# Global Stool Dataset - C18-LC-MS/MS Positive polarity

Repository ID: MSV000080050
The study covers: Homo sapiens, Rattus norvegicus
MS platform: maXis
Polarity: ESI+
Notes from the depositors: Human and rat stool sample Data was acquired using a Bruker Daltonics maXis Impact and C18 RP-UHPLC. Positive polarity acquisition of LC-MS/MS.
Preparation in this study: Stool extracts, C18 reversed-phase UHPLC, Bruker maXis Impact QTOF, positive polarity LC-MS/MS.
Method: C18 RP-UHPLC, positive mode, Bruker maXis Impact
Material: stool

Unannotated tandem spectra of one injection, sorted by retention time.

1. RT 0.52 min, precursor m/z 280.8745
91.0544	32
101.0595	21
103.0534	25
110.0700	15
119.0479	22
120.0799	65
123.0800	16
123.0942	14
129.0998	14
134.0582	22
135.0878	18
136.0742	100
141.1036	21
150.0759	38
151.1211	17
152.0586	27
154.0423	14
162.0890	14
164.0772	14
165.0983	19
168.1132	13
174.0862	13
175.0840	13
176.1022	14
183.1108	18
190.0864	15
201.1132	13
205.0974	17
216.0779	15
220.0986	15
233.0874	14
235.1478	14
238.0798	16
262.1089	19
264.1158	15
279.1373	41

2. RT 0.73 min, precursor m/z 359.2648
102.0532	18
114.0588	19
126.0556	18
129.1018	72
130.0521	27
133.0596	25
133.0811	20
141.0954	26
147.0786	19
148.0620	23
150.0509	20
156.0842	22
162.0923	18
184.1056	19
185.1638	100
194.0848	20
195.1132	18
196.1448	24
197.1651	21
199.1798	20
208.1052	27
208.1372	17
209.0857	21
210.0806	18
211.1446	18
215.1329	26
216.1175	21
221.0649	30
231.1661	19
232.0921	18
234.0776	21
238.0804	19
244.1242	26
261.0743	17
302.1297	18
340.1267	21

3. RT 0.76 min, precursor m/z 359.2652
110.0698	36
110.0929	29
129.1026	88
130.0781	26
143.1196	41
148.0593	47
154.0880	24
156.0783	27
159.0927	39
162.0588	35
165.0962	28
174.0928	31
183.1492	26
184.1034	31
185.1631	100
187.1482	28
191.0771	24
196.0994	25
197.1254	24
197.1676	24
199.1790	32
208.1068	35
231.0950	27
233.1488	31
234.0700	32
239.1479	26
242.1864	24
245.1133	24
250.1459	25
264.9923	24
280.1016	28
286.0843	25
313.1359	26
322.1125	28
340.1933	29
357.1946	56

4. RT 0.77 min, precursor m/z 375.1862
96.0453	14
121.0275	11
130.0482	16
132.0807	12
133.0641	16
136.0379	16
141.1018	15
143.1194	11
146.0907	11
147.0761	14
148.0748	10
156.1025	12
164.0665	12
166.0962	13
170.0624	11
183.1135	15
185.1008	12
194.0845	18
196.0915	13
197.1314	11
200.1243	11
201.1216	11
209.1377	12
217.1456	11
226.0808	14
231.0542	12
237.1297	11
240.0901	16
242.0914	12
244.1054	12
263.1045	12
356.1020	11
357.1742	14
373.1887	14
373.2390	12
375.1868	100

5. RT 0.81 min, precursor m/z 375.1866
102.0556	14
110.0689	14
120.0829	16
130.0532	16
132.0747	13
132.1019	12
136.0765	11
138.0913	15
139.0480	16
140.0696	11
149.0702	11
155.1188	10
157.0835	13
162.0864	11
166.0916	18
171.0811	12
180.1076	10
182.1267	12
183.0800	15
184.0854	11
185.0493	11
198.0826	15
201.0804	11
201.1241	11
209.0486	12
217.0978	12
221.0604	12
223.1127	11
226.0757	11
226.1089	11
299.1209	15
355.1168	10
358.1094	11
373.1466	11
373.1954	18
375.1864	100

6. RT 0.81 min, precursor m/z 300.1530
107.0596	11
108.0680	21
134.0582	4
136.0736	3
138.0911	4
141.0697	4
142.0514	4
145.0703	3
147.0856	4
154.0965	7
159.0824	4
160.0801	6
166.0842	4
169.0611	14
170.0719	6
178.0875	6
184.0738	3
185.0828	54
185.1629	7
186.0896	100
187.0943	9
189.1235	4
196.1055	5
200.0959	5
204.0318	12
205.0387	4
206.0317	6
219.0451	7
220.0473	3
221.0584	64
222.0618	10
223.0561	19
246.1285	4
264.1304	4
298.1344	4
300.1520	13

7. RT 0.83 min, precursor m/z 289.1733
100.0732	23
101.0590	17
110.0718	15
112.0750	19
113.0841	16
126.0982	16
129.1025	30
130.0869	14
131.0785	26
135.0456	14
141.0619	15
143.1161	27
144.0997	14
146.0925	15
155.0681	14
155.0851	15
159.1148	22
171.0951	15
173.0840	20
178.0694	18
178.0883	35
179.0755	16
186.0903	17
187.1050	14
189.1251	28
192.0616	22
198.1193	18
202.0830	21
204.0346	14
206.0771	16
214.0821	15
225.1046	17
229.1040	17
244.1699	16
272.1769	15
289.1744	100

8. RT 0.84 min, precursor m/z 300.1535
107.0601	10
108.0674	28
109.0731	4
110.0729	5
116.0679	6
121.0914	4
137.0785	5
138.0921	6
149.0993	5
154.0961	5
157.0770	5
169.0617	11
180.1372	5
183.0868	4
184.0710	8
185.0820	52
185.1624	11
186.0890	100
187.0925	11
189.1214	5
194.0430	5
194.0808	6
197.1005	6
203.1384	4
204.0321	18
218.1172	7
221.0571	67
221.1083	4
222.0555	7
222.0891	5
223.0549	10
242.1044	4
243.1733	5
282.1430	9
283.1403	6
300.1522	9

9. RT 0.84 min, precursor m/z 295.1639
96.0425	35
101.0619	31
110.0691	27
114.0541	39
115.0554	26
120.0799	100
129.1020	34
132.0677	39
133.0749	28
134.0604	29
149.1099	49
150.0564	33
161.1085	32
163.0605	32
170.0757	30
173.0663	45
179.0797	42
180.0827	29
180.1015	50
181.0507	31
186.0908	39
188.0738	27
195.1126	43
196.1133	33
197.1227	31
211.1102	34
212.1055	38
215.0744	35
226.0783	28
233.0966	26
249.0880	26
266.0972	27
278.1164	33
279.1368	55
293.1504	44
295.1660	44

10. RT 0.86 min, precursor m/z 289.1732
98.0592	20
100.0743	26
101.0609	24
110.0962	18
120.0729	28
126.0921	18
130.0689	19
130.0846	19
136.0716	17
139.0407	19
144.0771	20
144.0980	23
145.0998	18
148.0766	27
153.1123	19
160.0846	22
166.0345	17
172.0723	26
179.0884	23
189.1226	39
190.0793	20
196.1100	18
197.1160	19
198.0717	18
199.0949	21
200.0735	32
209.0953	18
214.0863	20
216.0889	19
218.1004	18
231.0777	18
242.0664	18
243.0975	18
272.1400	25
273.0880	17
289.1723	100

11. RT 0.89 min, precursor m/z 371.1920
107.0532	9
114.0536	10
116.0705	9
120.0780	13
128.0722	9
130.0497	16
134.0420	8
136.0722	8
136.0907	9
143.0803	10
146.0911	13
147.0788	10
153.0808	8
169.0675	9
179.1119	11
190.0776	8
193.0541	9
200.1030	13
210.1450	9
215.1238	9
221.1349	9
225.0629	9
228.1194	8
240.1385	12
242.1114	13
250.1154	8
260.1603	10
271.1377	17
277.1200	8
285.1595	10
289.1671	9
346.1721	8
353.1754	12
369.1582	9
369.1732	9
371.1923	100

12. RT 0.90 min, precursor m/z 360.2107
110.0746	40
120.0840	26
129.1017	41
130.0889	24
133.0628	25
146.0618	26
148.0614	72
156.1075	23
161.0785	24
162.0597	22
165.1017	25
168.1016	30
183.0772	29
185.1638	100
194.0799	22
199.1774	22
200.1282	45
201.0658	23
201.1279	27
213.0977	23
215.1427	23
224.0988	27
225.1185	26
227.1125	31
227.1753	29
237.1128	24
245.1157	33
247.1268	23
249.1045	24
279.0646	28
283.0603	23
286.1227	24
296.1092	24
302.1035	54
313.1993	24
358.1537	23

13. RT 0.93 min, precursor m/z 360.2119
112.0775	27
114.0526	36
120.0892	53
129.1002	47
130.0586	32
133.0563	28
136.0767	33
139.0368	33
140.0665	29
140.0838	30
141.1061	27
148.0615	42
162.0547	30
164.0754	26
164.1102	39
172.0424	27
178.0689	28
183.1169	27
184.1007	50
185.1623	100
196.0541	28
200.1277	60
201.1269	28
207.0847	30
214.1054	33
227.1082	40
229.1057	28
237.0817	32
239.1327	35
245.1116	54
247.1270	27
300.1226	30
314.1116	38
342.1352	27
358.1149	34
358.1485	35

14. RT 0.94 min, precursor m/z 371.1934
101.0602	8
130.0496	14
130.0868	7
146.0912	12
147.0765	9
153.1073	9
155.0869	6
161.0848	7
166.0914	13
169.0625	7
178.0956	8
183.1098	9
192.1037	7
193.0503	6
194.0864	7
196.0932	7
200.1037	9
207.1207	6
211.1098	7
223.1074	10
229.1262	8
234.1187	7
235.1574	7
242.1082	12
243.1198	6
248.0846	7
271.1364	10
283.1451	7
309.1584	7
311.1654	8
335.1731	9
353.1118	6
353.1841	12
356.1076	7
356.1339	6
371.1908	100

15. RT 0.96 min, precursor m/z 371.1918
120.0802	9
129.1020	17
130.0482	12
130.0871	11
138.0555	9
144.0649	8
146.0922	10
147.0793	13
149.0646	8
154.0901	9
158.0810	10
168.1035	10
182.0860	8
187.0955	8
200.0980	8
204.1059	8
208.1046	8
210.0829	11
210.1248	8
212.1019	14
214.1203	9
215.1088	9
222.0279	8
223.9995	8
229.0502	9
242.1087	10
247.0418	9
250.1319	9
255.0899	9
271.1359	13
272.0858	9
285.1536	16
296.1276	8
354.1794	10
355.1747	9
371.1930	100

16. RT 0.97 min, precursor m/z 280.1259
103.0549	23
119.0489	34
120.0792	98
121.0692	25
123.0408	32
128.0621	28
134.9888	25
136.0759	50
137.0578	34
148.0928	26
149.0253	29
149.0732	28
149.1047	26
163.0667	34
164.0684	26
165.0538	35
168.0871	29
169.0955	23
170.0631	28
172.0749	44
175.0860	93
182.0580	56
183.1110	43
190.0517	22
200.0704	100
201.0765	27
215.0775	27
216.1023	23
219.1182	29
221.0897	30
222.1091	23
223.1097	24
232.0844	43
233.1200	26
246.0792	23
261.1268	28

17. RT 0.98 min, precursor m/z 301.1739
101.0611	19
107.0621	29
108.0697	27
114.0676	18
119.0529	16
123.0722	19
129.1034	27
133.0887	19
139.0904	17
140.1068	16
144.1017	73
149.0622	20
151.0198	19
151.0898	18
159.1134	46
160.0774	16
164.0748	23
181.0959	17
185.0810	47
185.1645	24
186.0887	100
187.0932	24
194.0816	19
202.0865	17
204.0323	24
207.1082	22
210.1157	16
211.1030	17
221.0596	61
222.0828	20
223.0579	38
233.1475	19
243.1282	19
246.1226	20
255.1412	20
301.1723	17

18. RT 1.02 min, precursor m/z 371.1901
107.0477	9
120.0795	10
126.0894	7
139.0894	9
146.0946	8
152.0786	12
154.0842	9
159.0773	10
180.0972	11
188.0680	8
194.0951	7
197.1293	12
198.1073	7
199.1780	9
200.0974	15
207.1171	7
208.0868	9
208.1266	7
212.0983	8
213.0815	9
216.1340	7
217.0600	8
218.0815	9
223.1509	7
227.0813	8
236.0481	9
242.1100	14
243.1221	8
248.0913	13
270.1339	9
325.1866	7
326.1608	8
351.1529	7
353.1397	9
354.1719	10
371.1904	100

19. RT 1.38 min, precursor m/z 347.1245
102.0578	26
110.0595	26
110.0752	25
130.0683	25
136.0743	100
146.0568	26
149.0726	24
158.0624	22
165.0775	24
167.0825	62
170.0583	29
183.1149	27
186.1030	26
187.0878	24
200.0744	34
201.1227	28
203.0311	23
205.0867	23
207.1072	22
212.0740	22
216.0650	24
227.0607	21
230.0440	23
230.0857	24
231.1181	32
246.1049	34
256.0895	24
271.0710	23
285.1340	35
286.1103	21
288.1266	24
299.1655	25
310.1733	21
330.1306	22
345.1418	21
345.1741	58

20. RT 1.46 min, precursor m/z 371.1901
110.0796	10
129.1000	9
130.0493	12
130.0862	8
136.0703	10
137.1137	9
146.0867	9
150.0664	11
152.0725	10
152.1104	11
160.1143	8
166.0655	8
175.0486	8
175.1216	9
179.0861	8
184.0777	13
186.0839	8
186.9084	8
197.1610	12
199.1825	22
204.0999	8
206.0819	8
208.0968	31
225.1197	10
241.0694	8
242.1196	8
250.1163	8
260.0961	8
261.1089	8
264.0444	8
264.1339	8
265.1615	8
281.1070	8
283.1385	8
310.0987	8
371.1911	100

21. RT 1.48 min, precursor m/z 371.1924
122.0641	9
130.0470	11
136.0754	8
140.0338	10
142.0714	8
147.0768	14
164.0723	8
166.0876	11
169.0957	8
183.1129	8
187.0991	9
189.1039	8
190.0827	10
193.0898	10
197.1619	9
199.1841	11
200.1075	8
208.0918	16
215.1316	8
221.0886	8
229.0571	14
231.0953	10
237.0804	9
240.1336	8
242.1148	11
243.1347	8
252.1156	9
269.1135	8
282.9939	9
285.0810	8
293.0396	10
353.1697	10
353.1925	14
355.1548	9
369.1622	16
371.1914	100

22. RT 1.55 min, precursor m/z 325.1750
120.0789	24
125.0725	69
136.0474	19
136.0780	31
136.9229	19
140.0856	17
149.0743	18
150.0571	24
150.0962	22
153.0778	19
160.0739	17
167.0672	17
175.1204	20
178.0727	25
181.0975	20
188.0723	24
189.1032	18
193.0959	19
201.0875	17
204.1032	27
207.0753	24
207.1134	41
211.0500	18
211.0812	22
222.1156	23
223.1269	20
225.1225	100
226.1277	21
232.0961	19
234.0808	19
243.1242	16
249.1632	21
263.1122	22
272.1285	25
306.1357	27
325.1753	60

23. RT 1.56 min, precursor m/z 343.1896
118.0606	19
123.0506	20
125.0241	21
129.1039	26
136.0720	23
155.0835	37
164.0636	40
165.0561	24
166.0908	29
179.0548	19
192.9955	28
196.1022	34
198.1267	26
199.1756	25
200.1358	33
201.1162	25
212.0893	25
214.0959	23
225.0603	26
229.1142	31
229.1586	35
233.0418	21
234.1218	21
238.8060	20
247.1405	21
258.1112	23
265.0959	25
267.1301	31
269.1658	21
279.1809	21
284.1035	22
298.0801	29
309.1431	30
324.1541	26
341.1724	55
343.1856	100

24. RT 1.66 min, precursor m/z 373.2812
111.0362	6
114.0496	5
129.1015	28
130.0936	5
131.0701	5
144.1030	6
146.0645	6
148.0581	10
151.0379	7
159.1205	6
177.0572	7
178.0876	7
179.8544	5
194.0914	6
195.1328	6
197.1661	12
199.1776	16
203.0991	6
207.1045	6
209.1021	5
211.0770	5
213.0627	8
214.1113	6
219.0719	6
261.1508	9
271.1425	10
272.1014	5
281.0985	8
285.1560	11
299.0768	5
311.1336	5
329.1909	5
331.0804	6
353.1881	9
371.1927	100
373.2783	6

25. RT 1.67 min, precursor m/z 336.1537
110.0743	25
119.0524	20
120.0824	28
129.1050	24
136.0781	55
142.0860	23
148.0712	24
149.0923	23
150.0897	25
160.0782	25
160.0999	28
161.0848	24
164.0647	20
166.0866	23
172.0744	23
175.0828	34
177.0758	22
185.1100	23
186.1171	24
188.0605	20
188.1205	26
194.0931	21
230.1265	30
246.1245	41
248.1325	21
258.1255	100
260.1162	25
263.1418	20
264.0974	21
272.1359	36
273.1209	33
276.1344	94
303.0827	24
318.1457	36
319.1329	21
321.1861	20

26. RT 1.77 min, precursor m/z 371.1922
102.0686	7
116.0373	7
127.0849	11
129.1012	12
130.0480	10
134.0924	7
136.0765	12
144.0961	9
146.0942	9
174.0635	10
196.0926	8
198.0781	10
199.1800	9
208.0947	9
212.9811	8
217.0002	7
224.0925	9
225.0518	12
243.0955	8
251.1291	7
261.1198	7
261.1454	9
262.9899	8
264.0967	7
281.1613	9
283.1205	7
309.1442	8
312.3836	8
316.2122	8
327.1902	9
335.1671	8
353.1844	13
369.1071	8
369.1567	7
369.1933	8
371.1930	100

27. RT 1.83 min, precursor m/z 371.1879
83.0271	12
108.0454	14
115.0586	15
129.1031	17
133.0732	17
135.0726	14
136.0762	15
139.0604	14
142.0832	14
144.0720	14
147.0686	13
153.0780	12
156.0940	13
164.0557	13
175.0921	12
182.0679	12
190.0882	14
192.0954	14
194.0904	13
199.1825	12
203.1414	17
208.0959	25
210.0879	15
223.1074	13
226.1150	12
240.1390	20
243.1374	12
252.0743	14
260.1026	13
261.1498	25
271.1396	18
283.1326	17
298.1606	12
353.1694	12
354.1939	14
371.1910	100

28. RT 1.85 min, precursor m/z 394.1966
120.0810	100
134.0634	11
136.0752	29
146.0606	15
148.0599	14
149.0775	13
152.1401	12
153.0289	10
165.0382	10
166.0855	17
174.0600	10
182.0550	11
186.0917	12
195.0850	12
198.1411	11
219.1522	41
242.0736	10
243.1275	11
246.1388	11
247.1096	17
247.1459	11
250.1059	11
256.0663	12
257.1173	10
261.1275	13
273.0323	13
285.0359	11
295.1203	13
303.1183	11
309.1631	14
311.1632	14
330.0482	11
333.1849	11
347.1873	14
392.1757	13
392.2204	11

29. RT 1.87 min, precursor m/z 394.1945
98.9775	13
120.0793	100
121.0813	11
123.0451	15
136.0758	44
140.0735	18
148.0607	24
172.1204	15
173.1256	16
175.0367	14
182.0805	19
210.0782	13
212.1376	12
214.0932	12
218.0376	12
219.1457	29
228.1072	12
231.0665	16
233.1566	16
239.0920	12
241.0878	13
247.1201	15
267.0123	14
277.1191	17
295.1091	13
297.1148	13
309.1489	22
314.1416	14
317.1272	13
327.1552	24
329.1831	25
347.1830	15
374.1208	17
378.1688	17
379.1499	13
392.1828	15

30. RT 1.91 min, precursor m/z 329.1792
120.0757	15
122.0609	12
130.0850	16
131.0621	14
141.9718	11
143.1120	11
151.0338	17
153.9893	11
154.0794	17
156.1949	11
157.1393	11
164.1051	11
165.0976	18
166.0919	15
171.1066	13
173.1126	11
187.0852	11
187.1434	36
194.0934	12
197.0985	12
199.1177	11
209.0827	12
210.1090	27
212.1058	16
216.1021	16
224.1349	12
231.0968	14
253.1042	10
267.0701	12
268.1181	11
279.1481	13
283.1700	21
284.1268	12
285.1359	13
285.1681	10
329.1820	100

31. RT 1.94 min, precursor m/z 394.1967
91.0529	12
120.0802	100
121.0825	11
124.0376	14
129.1035	16
136.0749	40
148.0608	12
152.0636	10
159.0956	11
160.0884	10
167.0574	11
187.0954	17
189.0565	11
194.0976	10
196.0706	10
202.0779	11
203.1016	12
219.0666	13
219.1498	37
228.0926	12
232.0695	13
233.1633	12
234.1605	15
237.1509	10
247.1325	11
263.1147	16
267.0218	16
269.1289	10
273.0745	11
277.1230	11
282.0311	11
316.1328	14
317.1606	14
347.1755	16
375.1567	12
392.1738	11

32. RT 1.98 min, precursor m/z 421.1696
91.9638	14
107.0507	14
110.0716	15
120.0811	18
129.1061	18
132.0815	30
133.0757	14
136.0742	27
141.0972	14
148.0638	15
151.0773	18
152.0644	15
164.0728	14
167.0722	21
172.0763	15
173.1270	20
175.0632	20
219.1364	14
230.1136	16
230.1441	17
239.0725	14
249.1562	20
269.0862	21
271.1270	14
273.0681	18
285.0898	15
288.1133	14
292.0914	14
295.2115	16
325.0770	14
330.0415	20
355.1933	18
361.1461	18
406.1234	14
419.1456	17
421.1636	100

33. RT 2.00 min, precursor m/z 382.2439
97.0297	12
110.0722	100
120.0796	37
136.0804	14
137.0770	14
139.1255	13
141.0193	11
153.0587	11
156.0740	18
173.0796	25
178.1339	46
191.0677	16
196.1626	11
198.0939	13
200.0627	11
201.0367	11
201.0592	17
208.1013	13
209.0946	11
223.1530	53
225.1006	14
226.1217	12
251.1449	16
254.1137	14
261.0692	11
261.1318	12
264.1357	14
278.1056	14
280.1226	13
317.1588	12
338.1680	21
340.1238	12
364.1494	14
365.1657	12
380.1604	17
380.2704	11

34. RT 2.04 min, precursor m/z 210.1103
70.0755	5
80.0407	6
91.0567	5
99.8874	5
108.0552	5
109.0748	9
110.0902	6
116.0489	39
117.0518	8
121.0769	6
129.8349	5
131.0541	5
134.0584	28
135.0612	7
139.0388	9
139.0831	5
144.0436	57
145.0468	20
145.0640	5
147.0915	6
148.0404	12
149.0399	8
149.0638	5
162.0541	100
163.0606	20
163.1180	5
164.2094	5
165.0501	8
165.1026	8
167.0676	5
171.0528	5
171.0918	5
183.0779	5
196.0555	11
197.9789	5
210.1101	5

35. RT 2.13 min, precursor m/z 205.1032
47.9927	11
95.0816	9
96.0863	9
98.0701	9
103.0348	10
104.0502	10
109.0272	9
111.0434	9
116.0509	26
117.0309	12
118.0695	11
121.0837	14
123.0820	10
130.9814	11
134.0627	34
136.0827	11
138.1075	10
139.0745	10
142.0611	9
143.0756	15
144.0445	49
144.0712	15
145.0404	10
145.0857	9
146.0883	10
153.0243	10
153.9946	10
160.1073	10
162.0535	100
165.0506	9
173.0816	12
175.0879	9
178.9943	9
188.9008	9
191.0488	9
194.9784	10

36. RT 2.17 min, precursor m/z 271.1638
64.8826	10
94.0645	14
107.0457	14
108.0463	17
108.0811	16
110.0693	16
114.0714	10
120.0812	19
126.0895	23
132.0183	11
136.0746	36
137.0837	13
140.1079	14
142.0477	15
145.0662	18
145.1046	15
154.0870	14
154.1325	10
155.0832	13
156.0758	25
163.0716	17
167.0640	13
171.1111	11
173.0866	10
184.0707	12
187.0555	10
198.0634	10
200.0741	11
209.0754	10
215.0802	22
223.0880	16
226.0838	13
227.0746	13
252.1272	11
253.1514	14
271.1624	100

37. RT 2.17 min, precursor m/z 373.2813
108.0428	26
120.0779	20
129.1011	100
130.0456	20
136.0745	25
138.9776	23
148.0624	21
149.0641	31
152.1399	31
152.9969	38
171.0074	55
183.1036	22
184.0950	22
189.0209	20
197.1620	66
211.0809	20
211.1062	22
215.1351	19
217.0352	23
224.1704	20
241.1136	24
260.1878	32
261.1333	20
263.1379	24
266.1290	29
269.0809	43
284.1228	23
298.1537	20
301.0477	19
311.1715	20
313.1417	20
325.1137	23
328.1104	19
353.1794	33
356.1171	22
371.1931	34

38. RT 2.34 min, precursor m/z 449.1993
120.0806	20
128.0720	14
130.0673	10
136.0792	17
146.0695	11
159.0704	12
159.0897	10
162.0576	14
166.0771	15
170.0659	11
186.1337	11
187.1084	13
189.0808	12
201.1203	10
201.1490	13
213.0731	12
215.1311	10
219.1317	11
231.0976	10
238.0982	11
244.0906	11
244.1226	13
245.1855	14
256.0855	13
274.0688	11
277.1469	10
279.1453	13
296.0933	11
296.1255	12
300.1141	11
303.1179	10
312.1337	10
323.1273	10
400.1905	11
429.1641	14
449.1985	100

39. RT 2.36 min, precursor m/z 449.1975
130.0486	12
136.0744	11
145.0771	9
150.0705	9
159.0855	20
169.1018	11
173.0887	17
175.0244	12
187.1394	12
199.1094	11
200.1279	14
201.0602	10
201.1241	14
203.0969	16
213.0795	23
214.0745	9
224.0635	9
230.1158	10
242.1570	12
245.1819	16
254.1425	11
257.0379	12
272.1115	12
279.1272	9
284.1158	11
316.1143	11
318.1359	11
323.1152	9
328.0433	11
340.1283	9
388.1461	9
403.1487	9
431.1534	10
432.1943	12
447.1791	12
449.1973	100

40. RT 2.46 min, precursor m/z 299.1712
94.0646	5
95.0659	6
97.0775	7
110.0587	3
110.0734	4
111.0932	4
135.0955	5
136.0814	3
137.0744	4
141.0671	4
143.1179	10
151.0877	3
153.1009	5
154.0976	7
157.1349	7
163.0328	4
163.0860	4
164.0812	7
165.0754	3
171.1110	10
178.0988	3
181.1046	4
182.0917	11
197.1235	8
198.1111	4
199.1161	8
207.0327	3
213.1357	8
227.0869	4
242.0841	4
255.1395	3
263.1347	4
281.1579	7
297.1396	5
297.1798	9
299.1697	100
